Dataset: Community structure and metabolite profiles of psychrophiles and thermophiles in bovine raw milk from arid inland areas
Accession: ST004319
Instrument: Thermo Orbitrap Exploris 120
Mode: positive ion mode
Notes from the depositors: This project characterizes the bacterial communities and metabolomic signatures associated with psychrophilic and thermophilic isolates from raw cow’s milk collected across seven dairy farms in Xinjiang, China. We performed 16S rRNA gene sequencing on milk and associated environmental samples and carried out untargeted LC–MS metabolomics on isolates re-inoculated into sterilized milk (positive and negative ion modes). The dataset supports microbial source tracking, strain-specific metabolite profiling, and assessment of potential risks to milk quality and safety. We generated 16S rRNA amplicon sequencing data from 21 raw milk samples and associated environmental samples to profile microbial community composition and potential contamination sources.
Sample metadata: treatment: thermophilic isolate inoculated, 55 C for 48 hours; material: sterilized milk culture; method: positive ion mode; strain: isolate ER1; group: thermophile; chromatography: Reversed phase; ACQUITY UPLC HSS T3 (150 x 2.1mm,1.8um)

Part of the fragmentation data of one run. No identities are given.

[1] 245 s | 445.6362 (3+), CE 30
High, >50% | 202.1075 234.1783 585.3786
Mid, 15-50% | 184.1731 284.1852 940.8577 1027.7657

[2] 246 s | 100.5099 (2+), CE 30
High, >50% | 59.0604
Mid, 15-50% | 70.0130 79.0180 88.0231 90.5261
Low, <15% | 46.8109 47.7543 60.0444 67.5098 72.0444 149.4279

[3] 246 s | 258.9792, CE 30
High, >50% | 81.0701 123.1166 171.1243 202.1077
Mid, 15-50% | 58.0651 85.0648 124.1212 198.1105

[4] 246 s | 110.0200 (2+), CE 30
High, >50% | 87.0040
Mid, 15-50% | 77.9987 89.5067 98.5120 110.0200 113.9636 131.9742
Low, <15% | 86.0064 87.5053 88.0041 90.0081 99.0134 99.5122 118.5276 154.9902

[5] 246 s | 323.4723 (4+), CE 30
High, >50% | 202.1080
Mid, 15-50% | 143.0951 145.0507 171.1257 203.1099 284.1473 424.5501 669.3594

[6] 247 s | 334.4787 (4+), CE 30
High, >50% | 202.1073
Mid, 15-50% | 143.0936 186.9886 193.1387 214.3084 233.5956 248.5080 284.1859 284.6828 302.1950 528.6666 1171.7953

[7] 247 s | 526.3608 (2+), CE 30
High, >50% | 110.7340 123.1167 129.4915 181.1451 200.1981 269.8727 816.1693 858.6639 868.5590

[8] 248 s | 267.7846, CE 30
High, >50% | 143.0945 202.1083
Mid, 15-50% | 145.0496 193.1390 223.4880 226.8398 265.1658

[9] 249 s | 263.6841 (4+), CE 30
High, >50% | 123.1175 143.0940 202.1082
Mid, 15-50% | 128.3611 163.7560 193.1392 201.5168 317.5775 327.4140 345.2404

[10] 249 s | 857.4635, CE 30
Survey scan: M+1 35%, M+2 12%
High, >50% | 216.1230
Mid, 15-50% | 123.1170 159.0658 298.2014 360.1668
Low, <15% | 166.1600 201.0472 202.1104 217.1256 285.1814 302.1670 361.1694 429.2250 442.2475 469.2336 499.2956 643.3457

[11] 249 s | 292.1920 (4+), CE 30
High, >50% | 123.1168 202.1076
Mid, 15-50% | 124.1199 125.6630 143.0948 160.4877 184.1333 216.1247 927.0762

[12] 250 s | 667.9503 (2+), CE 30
High, >50% | 184.1709 257.1864 358.2830 385.2701 476.0249 476.3161 485.2823 667.9496 1152.7872
Mid, 15-50% | 339.1499

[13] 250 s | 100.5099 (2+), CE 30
High, >50% | 59.0603 79.0175
Mid, 15-50% | 60.0445 67.5103 70.0129 88.0231
Low, <15% | 49.5052 83.0856 130.7836 137.1707

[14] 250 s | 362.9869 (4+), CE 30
High, >50% | 202.1085 216.1232
Mid, 15-50% | 217.3548

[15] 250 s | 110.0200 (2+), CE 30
High, >50% | 87.0040
Mid, 15-50% | 77.9987 89.5067 98.5120 110.0200 113.9636 131.9742
Low, <15% | 68.9933 86.0064 87.5053 88.0041 90.0082 99.0133 99.5122 118.5276 154.9902

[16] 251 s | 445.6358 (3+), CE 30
High, >50% | 202.1085 334.7289 335.2306 585.3747
Mid, 15-50% | 284.1882 284.6852 285.1820 518.1601

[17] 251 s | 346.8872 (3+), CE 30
High, >50% | 123.1165 143.0944 202.1076 216.1235
Mid, 15-50% | 145.0492 227.1380 245.1509 258.1700 324.2179
Low, <15% | 141.8547 159.0650 164.7403 184.1326 188.8656 190.1242 679.5632 770.7925 908.6988

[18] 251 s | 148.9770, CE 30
High, >50% | 121.0290 126.9720
Mid, 15-50% | 67.9354 75.0238

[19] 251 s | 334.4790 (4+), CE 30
High, >50% | 202.1075
Mid, 15-50% | 143.0938 186.6135 193.1385 285.1844 302.1950 1175.7661

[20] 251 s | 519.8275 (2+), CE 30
High, >50% | 112.1505 216.1227 258.1702 285.1867 604.9986
Mid, 15-50% | 139.0727 284.6832 749.3375

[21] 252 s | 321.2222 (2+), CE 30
High, >50% | 102.0913 123.1168 193.1384 202.1075
Mid, 15-50% | 193.6401 258.1701 324.2169
Low, <15% | 81.0699 84.0808 101.0235 124.1204 128.1074 143.0938 145.0494 184.1698 203.1114 206.1470 216.1231 228.1229 302.1955 345.2384 458.2766

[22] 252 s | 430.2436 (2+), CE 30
High, >50% | 216.1231
Mid, 15-50% | 123.1170
Low, <15% | 97.3328 102.0919 102.3792 133.0857 159.0653 202.1077 203.0890 217.1281 230.4461 301.8960 430.2411 602.6032 769.1806

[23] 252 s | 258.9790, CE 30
High, >50% | 202.1073
Mid, 15-50% | 167.7841

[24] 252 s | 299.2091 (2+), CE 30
High, >50% | 123.1167 171.1258 258.1709
Mid, 15-50% | 81.0697 84.0808 103.7927 133.8143 140.1434 145.0499 149.7650 202.1080 259.1723

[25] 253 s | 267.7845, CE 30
High, >50% | 143.0939 193.1388 202.1075
Mid, 15-50% | 145.0500 184.1322 227.1392 245.1504
Low, <15% | 162.0762 164.6103 176.5143 184.1705 190.1253 193.6394 203.1122 243.1462

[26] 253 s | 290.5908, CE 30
High, >50% | 202.1081
Mid, 15-50% | 154.3112 215.8909 227.4833 250.1166

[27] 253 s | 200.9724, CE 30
High, >50% | 57.0699 58.0650
Mid, 15-50% | 114.9716 140.1436

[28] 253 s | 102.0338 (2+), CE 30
High, >50% | 79.0178 90.5258
Mid, 15-50% | 56.9648 70.0126 81.5205 88.0231 102.0338
Low, <15% | 58.5045 59.0604 60.0444 61.0072 67.5099 76.5151 79.5200 85.0283 91.0278 99.0334 99.5311 110.5416 111.0387 122.5471

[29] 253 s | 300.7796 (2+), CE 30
High, >50% | 140.1434 460.4108
Mid, 15-50% | 141.1470 263.7332 321.2761 461.4146 486.4294
Low, <15% | 82.6022 123.1171 219.1726 220.8816 264.2352 300.7765 347.2932 348.2876 374.3034 487.4335

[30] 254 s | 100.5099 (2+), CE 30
High, >50% | 59.0603
Mid, 15-50% | 60.0446 79.0181 88.0232
Low, <15% | 80.7481 90.5260 161.4543 189.9166 193.0467
